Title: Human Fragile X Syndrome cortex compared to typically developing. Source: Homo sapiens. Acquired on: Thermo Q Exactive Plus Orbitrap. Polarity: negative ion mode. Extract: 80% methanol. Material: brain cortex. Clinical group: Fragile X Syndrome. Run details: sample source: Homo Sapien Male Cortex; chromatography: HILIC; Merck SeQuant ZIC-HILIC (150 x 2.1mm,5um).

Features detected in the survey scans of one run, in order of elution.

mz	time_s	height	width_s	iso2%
228.089	40	3.8e4	3	-
129.091	44	1.5e5	9	-
120.056	46	1.5e5	13	-
131.035	46	1.4e5	22	-
118.040	46	1.3e5	22	-
189.077	46	5.0e4	34	-
102.055	47	3.3e5	10	-
121.028	47	2.3e5	19	-
128.034	49	2.5e5	22	-
225.089	50	4.1e4	9	-
164.082	50	3.5e4	34	-
102.055	52	3.6e5	15	-
143.107	53	2.4e5	18	-
114.055	53	2.1e5	44	-
108.055	53	4.0e4	18	-
116.927	58	2.9e5	4	-
109.040	59	3.1e5	32	-
134.035	59	1.2e5	10	-
146.071	59	7.2e4	32	-
146.035	59	4.7e4	32	-
187.062	59	4.0e4	26	-
216.089	59	4.0e4	6	-
119.024	59	3.9e4	19	-
116.024	59	3.5e4	20	-
91.029	60	2.0e5	45	-
131.035	60	1.4e5	15	-
210.078	60	3.7e4	35	-
184.062	60	3.7e4	9	-
130.050	60	3.5e4	23	-
119.060	60	3.5e4	35	-
167.057	68	5.1e4	29	-
102.055	71	3.0e5	7	-
188.939	75	4.0e4	44	-
206.046	78	3.4e4	60	-
132.056	79	3.9e5	6	-
91.029	79	2.4e5	12	-
131.035	79	1.5e5	12	-
138.066	79	6.8e4	28	-
135.030	79	3.7e4	20	-
96.008	79	3.6e4	26	-
97.039	79	3.6e4	45	-
99.019	81	4.7e4	22	-
161.082	81	3.5e4	19	-
125.035	82	5.4e4	22	-
164.046	82	4.0e4	9	-
108.038	82	3.5e4	7	-
87.617	84	5.0e4	6	-
463.265	84	3.8e4	10	-
786.530	85	3.9e5	12	-
857.520	85	2.5e5	12	25
760.515	85	1.5e5	12	-
810.530	85	1.4e5	10	-
883.536	85	1.4e5	10	-
812.546	85	8.4e4	9	-
816.577	85	8.2e4	12	-
861.552	85	8.1e4	10	-
822.542	85	7.4e4	13	-
886.609	85	7.2e4	13	-
493.336	85	6.6e4	9	-
418.777	85	6.0e4	10	-
187.062	85	5.7e4	16	-
96.055	85	5.5e4	34	-
807.505	85	4.8e4	7	-
98.396	85	4.4e4	9	-
808.514	85	4.3e4	7	-
380.761	85	4.2e4	9	-
201.077	85	3.9e4	17	-
148.043	85	3.8e4	19	-
881.520	85	3.7e4	6	-
473.283	86	3.4e5	7	6
421.227	86	1.3e5	11	-
661.440	86	4.4e4	8	-
479.321	86	4.0e4	12	-
404.761	86	3.9e4	12	-
416.761	87	1.9e5	9	-
370.279	87	1.8e5	19	-
704.922	87	1.6e5	10	-
223.028	87	1.4e5	23	-
838.562	87	1.2e5	12	30
863.566	87	1.2e5	12	-
814.562	87	6.6e4	13	-
833.521	87	6.5e4	12	-
804.533	87	6.5e4	13	-
809.519	87	5.9e4	12	-
862.610	87	5.7e4	13	-
909.552	87	5.4e4	12	-
386.274	87	5.3e4	10	-
98.738	87	4.6e4	7	-
149.009	87	3.9e4	10	-
657.385	87	3.5e4	10	-
589.366	87	5.5e4	9	-
406.777	87	3.5e4	10	-
690.905	88	3.1e5	11	-
878.604	88	2.3e5	15	-
392.761	88	1.6e5	10	-
920.651	88	1.1e5	16	-
876.626	88	8.3e4	15	-
426.342	88	5.9e4	11	-
834.576	88	4.6e4	10	-
874.611	88	4.5e4	13	-
